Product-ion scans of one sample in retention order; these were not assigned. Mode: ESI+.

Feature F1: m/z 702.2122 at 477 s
[167.055=12,207.032=12,223.064=44,225.045=36,226.042=9,266.999=19,281.051=16,285.009=19,297.085=23,299.063=40,355.070=56,356.072=16,357.069=9,359.029=18,371.102=100,372.103=32,373.095=14,429.089=30,430.088=19,431.086=9,445.122=28,446.121=13]

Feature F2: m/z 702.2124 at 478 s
[207.032=13,223.064=52,225.042=41,267.000=19,281.050=26,283.037=10,285.009=21,297.084=38,298.086=11,299.062=38,300.065=16,355.070=61,356.067=26,359.030=25,371.101=100,372.102=38,373.099=19,429.087=42,430.088=22,431.088=10,445.118=37,446.121=21]

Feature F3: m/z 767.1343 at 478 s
[80.943=16,116.967=6,150.045=6,167.055=7,213.143=8,223.051=7,227.038=13,281.060=8,284.815=8,299.063=8,301.062=10,339.067=7,372.109=6,505.095=10,642.653=9,707.159=22,707.240=8,708.149=14,708.202=9,709.170=8,765.236=15,767.132=100]

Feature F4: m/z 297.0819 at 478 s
[97.113=27,115.963=55,164.983=77,178.962=39,193.979=52,203.003=39,207.032=41,208.979=45,209.050=39,210.010=48,216.893=50,225.043=100,266.011=36,266.994=45,279.040=57,281.050=55,283.038=52,285.022=93,293.957=48,295.154=34,295.298=52]

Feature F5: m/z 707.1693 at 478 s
[223.063=3,224.067=2,225.048=3,226.044=2,227.042=2,267.003=1,281.053=1,286.006=1,299.062=2,300.062=2,355.071=2,356.068=1,357.068=2,358.072=1,359.023=1,361.029=1,371.099=3,372.099=2,373.096=3,431.087=2,447.115=1,707.169=100]

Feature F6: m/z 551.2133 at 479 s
[95.008=7,99.081=3,119.959=3,175.990=3,215.056=3,225.020=3,228.902=3,229.921=3,239.070=3,285.085=3,296.250=3,299.054=5,300.261=3,317.881=3,346.969=4,369.089=3,474.997=4,489.060=4,536.999=6,546.990=3,549.166=4,551.213=100]

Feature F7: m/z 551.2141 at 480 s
[147.053=4,175.982=5,208.025=4,224.818=5,225.050=4,237.081=4,246.922=6,247.934=6,295.273=4,300.062=4,346.985=7,347.951=5,358.065=5,359.999=4,400.965=4,431.998=5,489.044=4,497.479=5,503.095=5,528.982=4,537.016=4,551.216=100]

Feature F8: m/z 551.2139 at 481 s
[170.026=2,184.891=1,215.995=2,228.909=2,239.231=2,244.039=1,246.919=1,270.991=2,281.295=2,302.058=2,302.305=2,321.923=2,344.972=1,345.967=1,357.091=1,365.011=1,381.156=2,418.995=3,480.987=1,498.480=2,527.974=2,551.212=100]

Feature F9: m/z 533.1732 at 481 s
[107.970=7,225.045=10,227.048=7,266.999=8,268.979=9,270.960=7,282.272=9,299.067=8,326.962=24,327.964=10,328.958=7,344.975=53,345.980=20,346.972=14,359.024=9,371.103=8,415.038=100,416.034=32,416.069=12,417.036=12,431.070=7,433.044=10]

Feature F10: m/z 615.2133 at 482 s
[107.951=5,157.995=5,160.105=4,217.005=5,223.062=5,225.047=4,296.936=4,325.306=5,344.970=5,346.973=6,356.069=6,359.032=5,366.731=5,416.041=7,417.038=18,418.048=4,429.085=7,431.082=6,432.077=13,613.187=10,613.223=9,615.213=100]

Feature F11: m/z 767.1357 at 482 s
[111.044=2,149.034=2,159.106=3,225.029=2,265.026=2,268.002=2,355.075=3,356.075=2,357.059=2,371.108=4,372.093=2,491.046=2,506.085=2,507.909=2,587.644=2,708.092=2,708.175=2,709.175=2,763.548=2,765.138=2,765.230=11,767.133=100]

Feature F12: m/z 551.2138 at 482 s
[80.945=8,95.005=7,135.062=6,140.054=7,153.072=6,167.054=6,216.007=9,268.987=15,271.960=7,282.285=6,285.039=8,296.263=6,299.066=9,300.060=10,326.971=10,334.910=8,344.969=6,357.061=6,384.957=6,427.872=7,459.028=7,551.217=100]

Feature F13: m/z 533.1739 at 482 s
[91.056=9,149.045=13,207.032=15,268.985=9,280.945=10,314.929=13,315.947=10,324.984=13,326.055=9,326.966=29,327.829=10,328.970=13,344.974=62,346.979=20,359.039=11,368.988=9,376.865=13,415.041=100,416.035=27,417.041=16,433.056=9,445.074=10]

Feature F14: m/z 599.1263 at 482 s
[124.042=16,131.052=9,135.059=9,223.060=33,225.047=20,226.042=9,281.052=9,297.083=12,301.062=18,308.304=11,327.105=9,333.822=9,347.242=9,355.045=10,360.061=12,448.786=10,466.988=10,477.816=13,492.065=9,520.625=11,597.196=22,599.127=100]

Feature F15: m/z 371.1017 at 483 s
[91.056=40,149.045=9,167.054=11,225.049=13,226.046=9,250.977=7,266.999=27,268.978=43,278.972=10,283.043=8,284.029=15,285.011=100,286.006=26,287.006=9,299.060=30,300.061=7,303.025=25,355.005=10,355.070=85,356.076=25,357.067=28,358.059=8]

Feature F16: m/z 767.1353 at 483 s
[101.071=3,117.090=3,151.061=3,173.080=3,225.056=3,228.039=3,268.966=2,300.054=3,302.075=4,357.075=3,415.028=3,419.008=4,461.980=3,478.037=3,556.213=3,564.089=4,565.081=4,630.106=4,693.995=3,707.172=3,765.217=11,767.135=100]

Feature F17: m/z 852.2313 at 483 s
[207.034=31,223.064=84,224.062=33,225.042=93,226.043=20,266.999=29,268.990=21,281.051=33,285.008=37,297.084=31,299.062=100,300.064=44,355.070=76,356.071=44,357.067=24,359.026=27,371.100=77,372.102=24,429.085=45,430.087=17,431.088=22,445.125=28]

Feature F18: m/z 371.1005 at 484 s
[91.058=50,149.042=18,167.054=17,178.962=11,196.982=11,222.934=11,225.044=10,248.966=9,249.986=10,266.998=46,267.992=9,268.982=23,269.985=14,270.975=10,281.048=18,283.034=21,285.012=86,286.009=31,287.007=14,299.062=46,355.070=100,356.071=39]

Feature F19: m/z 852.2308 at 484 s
[207.035=26,223.064=100,225.043=49,267.001=21,281.052=27,282.050=15,285.010=28,297.084=26,299.061=76,300.064=17,355.070=98,356.068=19,357.069=16,359.026=24,371.099=56,372.098=20,373.089=16,429.085=31,430.093=13,445.121=28,446.122=14,808.006=15]

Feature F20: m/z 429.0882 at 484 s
[91.057=20,125.095=8,149.047=27,151.043=7,167.031=9,167.053=15,167.074=8,182.070=7,207.032=8,210.990=8,225.049=21,226.040=13,227.017=7,254.227=7,283.039=6,343.012=14,344.958=22,359.026=100,360.032=52,361.013=18,427.319=12,429.087=50]

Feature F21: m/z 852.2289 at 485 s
[207.029=16,223.062=66,225.040=55,226.047=17,266.999=32,281.053=33,285.012=49,286.008=18,297.082=42,299.062=82,355.071=100,356.069=45,357.066=22,359.034=25,360.020=14,371.100=50,372.096=26,429.093=33,430.084=23,445.113=30,446.128=15,807.992=20]

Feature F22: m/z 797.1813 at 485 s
[147.068=5,167.056=6,224.070=6,225.061=4,237.084=6,283.045=5,287.010=6,299.061=7,355.070=8,356.078=7,359.026=9,367.959=6,371.105=14,373.096=5,374.113=5,400.927=6,430.079=5,431.092=6,793.217=5,793.990=5,795.222=20,797.183=100]

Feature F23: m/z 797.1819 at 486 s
[101.068=3,223.069=3,224.066=3,237.081=4,267.005=3,285.005=4,299.060=3,300.059=3,355.070=3,356.080=3,357.068=6,358.061=3,361.032=3,371.089=3,372.102=5,373.100=4,374.101=4,431.075=5,505.106=4,623.003=3,795.222=11,797.185=100]

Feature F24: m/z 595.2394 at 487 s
[191.000=9,207.033=14,209.010=13,223.066=47,225.042=85,265.019=7,267.006=14,268.001=8,268.991=12,281.052=18,282.048=10,283.032=13,285.011=11,297.079=49,299.062=100,300.066=21,301.058=16,355.069=46,356.067=16,357.067=8,371.104=7,595.238=94]

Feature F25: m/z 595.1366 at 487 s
[207.032=13,209.011=6,223.063=37,224.065=8,225.042=34,226.043=7,267.000=8,281.051=27,282.051=6,283.030=9,285.009=9,297.082=36,298.083=11,299.062=100,300.063=22,301.059=15,355.070=56,356.071=22,357.066=8,371.098=5]

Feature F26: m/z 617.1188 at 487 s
[191.001=2,209.008=1,223.065=4,224.059=2,225.046=4,226.043=2,227.035=1,267.001=2,281.052=2,282.049=1,283.039=1,297.084=4,298.081=2,299.062=5,300.064=3,301.060=5,302.060=1,355.075=2,356.073=2,357.069=5,358.062=2,617.118=100]

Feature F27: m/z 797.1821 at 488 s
[101.071=4,149.045=5,167.091=4,225.041=6,266.999=3,267.995=3,285.004=3,286.007=6,299.061=4,342.971=3,355.065=3,356.072=8,357.066=5,371.104=8,372.106=10,373.091=5,374.088=3,384.738=3,429.082=3,794.219=6,795.219=9,797.185=100]

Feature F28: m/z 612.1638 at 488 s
[191.000=8,207.033=22,209.013=12,223.064=58,224.066=14,225.043=81,226.043=19,248.987=9,265.019=11,267.001=15,281.052=20,283.033=9,285.009=12,297.083=51,298.084=17,299.062=100,300.063=20,301.058=10,355.070=56,356.071=16,357.068=11,371.101=16]

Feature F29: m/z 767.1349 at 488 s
[93.036=4,215.985=5,223.060=5,224.061=4,226.033=4,236.168=4,240.111=4,260.015=4,299.077=4,373.105=5,400.997=4,489.064=5,506.106=4,522.875=5,655.127=5,686.044=6,707.163=4,757.631=4,763.258=4,764.237=6,765.234=25,767.135=100]

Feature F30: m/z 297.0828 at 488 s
[191.004=22,194.995=13,196.976=10,207.034=22,209.012=63,210.988=17,223.030=25,225.043=66,226.042=20,227.020=21,229.001=23,248.987=56,265.021=42,266.022=13,267.000=100,268.001=13,268.997=12,281.051=79,282.054=25,283.030=100,284.031=33,285.017=13]

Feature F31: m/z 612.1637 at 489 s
[191.002=9,207.031=24,209.011=11,223.063=76,224.064=11,225.043=77,226.043=13,227.038=11,267.000=21,281.051=23,282.054=7,283.033=12,285.010=8,297.083=51,298.084=14,299.063=100,300.064=21,301.060=11,355.070=77,356.069=21,357.068=11,371.101=18]

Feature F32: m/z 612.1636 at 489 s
[207.031=30,209.012=12,223.064=77,224.063=12,225.043=97,226.043=17,227.025=10,266.999=19,268.979=9,281.050=30,283.030=10,285.009=20,297.083=63,298.083=14,299.062=100,300.062=25,301.060=18,355.069=76,356.070=17,357.070=12,371.100=21,372.102=9]

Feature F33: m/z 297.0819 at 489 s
[191.002=22,194.996=11,205.017=17,207.029=12,209.013=34,210.014=13,223.018=15,225.042=44,227.022=15,229.000=9,248.989=40,251.910=9,265.020=29,266.017=22,266.999=73,268.000=20,268.995=17,281.050=54,282.050=9,283.030=100,284.033=16,285.033=24]

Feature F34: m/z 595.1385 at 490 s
[149.045=9,167.055=7,207.032=9,221.084=7,223.063=35,224.065=7,225.043=34,226.043=6,239.094=16,266.999=13,281.051=24,282.052=7,283.032=7,285.009=19,297.082=25,298.083=6,299.062=76,300.063=19,301.061=11,355.070=100,356.071=34,357.068=20]

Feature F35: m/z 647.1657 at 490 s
[207.033=2,223.064=4,225.043=7,226.044=2,237.078=11,238.080=4,239.079=5,266.999=2,285.011=4,287.007=3,299.061=5,300.061=3,301.060=4,355.072=4,356.070=4,357.069=8,358.068=4,361.028=2,371.102=3,372.104=3,373.102=6,647.165=100]

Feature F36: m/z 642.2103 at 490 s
[207.032=15,223.064=40,225.042=43,237.079=100,238.079=23,239.091=11,266.999=26,281.051=18,283.031=13,285.010=34,297.083=19,299.061=51,300.064=13,355.071=79,356.070=28,357.068=17,359.026=12,371.101=60,372.103=23,373.097=14,429.090=16,445.119=13]

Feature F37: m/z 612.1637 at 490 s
[149.045=16,181.070=14,207.032=29,223.064=75,224.065=18,225.042=100,226.045=21,227.041=14,266.998=25,281.052=31,283.032=11,285.010=37,297.081=44,298.083=13,299.062=99,300.063=28,301.059=17,355.070=88,356.070=26,357.067=12,371.102=31,372.105=11]

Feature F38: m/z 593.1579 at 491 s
[91.057=4,149.044=11,167.055=8,221.084=8,223.064=9,225.044=10,239.094=21,240.096=4,266.999=8,281.051=10,285.010=17,297.082=8,299.062=38,300.062=8,301.058=5,355.070=100,356.070=32,357.068=18,373.080=6,415.038=6,418.996=6]

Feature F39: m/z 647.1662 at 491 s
[223.062=4,224.064=2,225.047=4,226.044=2,237.079=8,238.080=4,239.077=6,266.999=2,268.000=2,285.008=2,299.064=4,300.062=2,301.058=4,355.068=4,356.072=4,357.068=7,358.070=2,371.102=3,372.099=2,373.097=5,431.087=2,647.166=100]

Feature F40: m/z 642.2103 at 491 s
[207.032=12,223.063=41,225.044=31,237.079=100,238.080=17,239.091=9,266.999=17,268.980=8,281.051=16,285.009=30,297.083=18,299.061=47,300.062=12,355.070=88,356.071=23,357.069=11,359.029=12,371.101=64,372.102=20,373.099=13,429.090=16,445.118=16]

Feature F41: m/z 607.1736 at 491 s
[149.044=33,163.060=91,167.056=19,181.070=98,207.031=20,221.082=13,223.061=30,225.043=63,237.079=100,238.081=22,239.090=14,266.998=18,281.050=16,283.030=19,285.013=23,299.062=90,301.058=13,311.098=49,312.095=14,355.072=55,371.101=20,385.120=37]

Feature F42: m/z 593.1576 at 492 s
[149.044=13,167.055=10,207.032=6,221.084=12,225.042=19,239.094=21,266.998=14,268.977=7,281.053=11,283.038=7,285.009=30,286.005=6,299.062=50,300.061=9,344.973=7,355.070=100,356.072=27,357.068=21,373.083=6,402.964=6,415.036=7,418.994=6]

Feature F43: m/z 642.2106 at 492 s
[223.063=37,225.042=36,237.079=100,238.079=17,267.000=17,281.051=18,283.030=14,285.010=30,286.010=12,297.082=18,299.061=63,300.061=25,301.059=13,355.069=98,356.069=24,357.065=11,371.101=70,372.101=21,373.090=12,429.088=18,430.090=11,445.121=21]

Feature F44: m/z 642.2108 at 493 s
[149.042=11,207.031=11,223.065=36,224.062=17,225.045=32,226.043=10,237.079=100,238.079=17,239.096=29,267.000=16,281.049=27,285.010=55,297.082=18,299.061=53,355.070=81,356.066=24,359.028=17,371.100=59,372.099=25,373.090=11,429.090=21,445.124=14]

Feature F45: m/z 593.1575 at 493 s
[147.064=15,149.045=19,167.053=19,223.060=25,225.043=36,227.022=13,239.096=25,266.998=18,281.051=16,285.010=37,299.062=65,300.063=15,301.054=13,344.980=15,355.070=100,356.071=36,357.069=25,359.036=22,400.986=13,415.038=15,418.995=19,429.091=13]

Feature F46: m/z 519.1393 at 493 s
[91.056=15,149.044=25,167.054=30,191.006=14,266.994=18,281.047=15,285.002=39,299.063=53,300.064=19,324.986=23,325.978=14,344.978=28,345.978=24,355.069=62,356.071=21,359.030=96,361.025=25,415.031=17,429.088=100,430.092=40,431.091=35,432.085=14]

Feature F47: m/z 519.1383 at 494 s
[80.950=18,147.066=39,148.066=15,149.044=42,167.058=45,223.062=15,225.042=52,226.044=25,281.051=32,285.011=36,299.065=43,326.964=14,341.018=18,342.996=31,344.974=17,355.069=41,359.028=61,360.028=31,415.039=19,429.091=100,430.092=65,431.084=16]

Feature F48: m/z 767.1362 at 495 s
[87.056=1,149.043=2,225.042=1,240.094=1,297.077=1,299.059=2,301.064=2,326.965=2,344.980=2,355.068=1,363.023=1,371.096=1,420.006=1,421.996=1,491.052=2,492.068=1,565.075=1,580.112=2,713.113=2,764.265=2,765.227=3,767.136=100]

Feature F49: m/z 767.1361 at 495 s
[223.065=1,225.042=2,226.041=1,239.099=1,281.056=1,299.061=2,300.061=1,301.058=1,356.053=1,357.076=2,415.030=1,422.011=1,489.052=1,490.050=1,491.049=2,505.088=1,536.963=1,731.150=1,763.247=1,764.233=1,765.218=2,767.135=100]

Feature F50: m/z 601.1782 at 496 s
[125.120=5,149.049=6,167.050=4,179.990=5,189.013=6,215.998=4,222.086=5,227.040=4,239.092=5,274.177=4,299.052=6,344.989=4,355.075=6,358.071=7,361.028=4,431.082=8,431.484=4,432.799=4,598.130=5,599.149=8,599.211=14,601.180=100]

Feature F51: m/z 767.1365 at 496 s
[101.070=2,167.056=2,168.031=2,215.998=3,223.068=2,267.000=1,285.010=2,299.074=2,300.067=3,345.982=2,355.071=3,372.102=2,401.003=2,490.059=2,506.094=2,713.117=1,763.205=2,763.252=2,763.514=2,764.243=3,765.203=6,767.136=100]

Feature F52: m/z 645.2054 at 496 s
[223.068=6,225.046=10,227.043=7,237.082=11,238.086=5,267.002=6,281.051=7,283.048=4,286.019=4,297.086=5,299.063=15,300.068=4,355.067=6,356.069=5,371.102=8,372.102=9,417.031=8,433.070=5,505.104=10,506.110=4,643.204=7,645.203=100]

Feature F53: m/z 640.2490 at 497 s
[147.064=26,149.044=50,167.056=22,207.033=20,223.064=66,225.043=66,226.044=25,238.077=19,281.054=26,282.055=20,283.032=23,299.062=100,326.966=23,344.976=29,359.025=18,415.033=68,416.038=34,431.068=61,432.068=21,503.107=78,504.114=37,505.105=25]

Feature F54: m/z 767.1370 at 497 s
[131.048=3,283.037=3,284.817=4,285.006=3,299.083=4,301.061=3,327.959=3,355.069=3,356.066=3,359.050=3,372.099=5,431.067=4,480.979=3,490.066=4,536.983=3,713.131=3,714.124=5,764.195=6,764.241=6,765.196=8,765.241=7,767.136=100]

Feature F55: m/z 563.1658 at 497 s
[147.066=11,149.042=13,167.054=24,190.997=13,209.005=11,223.061=18,225.042=39,226.045=13,267.000=11,281.050=11,299.062=100,300.057=16,326.964=14,344.979=30,345.976=11,359.029=17,415.035=48,416.042=14,417.038=16,503.107=35,504.112=11,505.110=14]

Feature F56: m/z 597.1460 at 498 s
[91.059=3,147.063=3,215.992=3,223.061=5,224.060=3,225.045=13,281.059=2,285.007=6,297.079=4,298.079=4,299.064=11,300.068=4,355.067=12,371.078=3,415.034=3,429.093=4,489.052=3,503.109=3,505.107=3,577.159=2,595.240=14,597.147=100]

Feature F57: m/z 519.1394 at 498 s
[147.066=19,149.043=47,167.053=20,209.013=23,223.066=17,225.043=27,227.031=22,239.096=30,248.988=15,267.004=20,281.053=25,283.037=20,299.064=35,314.743=13,344.981=36,355.059=21,359.027=46,360.021=24,429.086=100,430.084=30,431.086=32,505.107=14]

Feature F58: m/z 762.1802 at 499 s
[147.065=22,149.045=46,167.055=33,223.063=66,225.044=68,237.077=25,239.092=54,299.061=93,355.072=69,371.099=46,372.100=31,400.989=24,418.995=35,431.067=21,489.056=100,490.054=48,491.053=31,505.090=31,506.088=24,563.073=21,711.113=38,762.184=29]

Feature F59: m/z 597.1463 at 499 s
[147.059=9,223.065=11,225.041=17,240.093=9,267.001=10,268.981=9,281.048=16,283.033=9,285.012=10,297.085=13,299.061=41,300.061=9,301.061=13,343.008=9,357.059=17,359.035=17,415.028=11,429.092=15,430.099=14,431.082=9,595.241=44,597.143=100]

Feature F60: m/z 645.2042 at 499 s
[91.054=6,147.065=10,225.049=6,226.036=8,240.102=5,281.048=6,283.038=5,285.001=5,297.086=7,299.060=12,300.065=5,301.057=5,329.959=4,344.975=6,355.064=14,371.109=10,400.997=8,429.097=4,503.113=5,633.419=5,643.232=5,645.207=100]

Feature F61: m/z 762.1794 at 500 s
[149.044=55,223.064=62,225.044=77,238.080=31,239.096=32,281.054=38,286.013=34,297.081=37,299.060=76,300.059=36,344.979=38,355.069=96,371.100=40,400.982=34,401.980=29,415.039=51,418.998=75,489.052=100,490.053=82,505.084=54,534.975=52,563.072=54]

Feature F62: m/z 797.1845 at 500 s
[147.066=5,169.046=4,207.027=5,223.062=9,224.073=8,225.062=6,237.080=8,238.079=6,239.085=5,268.971=6,284.816=5,285.006=8,299.064=9,300.064=7,301.068=5,360.038=4,431.083=9,475.003=5,793.508=5,795.200=9,795.224=7,797.183=100]

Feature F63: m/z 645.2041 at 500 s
[149.047=5,151.047=6,225.043=8,237.078=10,266.994=5,281.053=6,285.006=10,299.063=15,301.059=11,344.973=7,346.974=10,355.064=13,357.063=5,360.031=6,371.098=5,384.956=7,417.047=5,505.109=8,506.105=5,643.162=5,643.251=6,645.203=100]

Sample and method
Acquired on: maXis
Method: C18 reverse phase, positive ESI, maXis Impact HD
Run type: blank
Study: HMP cultures full set
Keywords: bacteria, cultures, gut
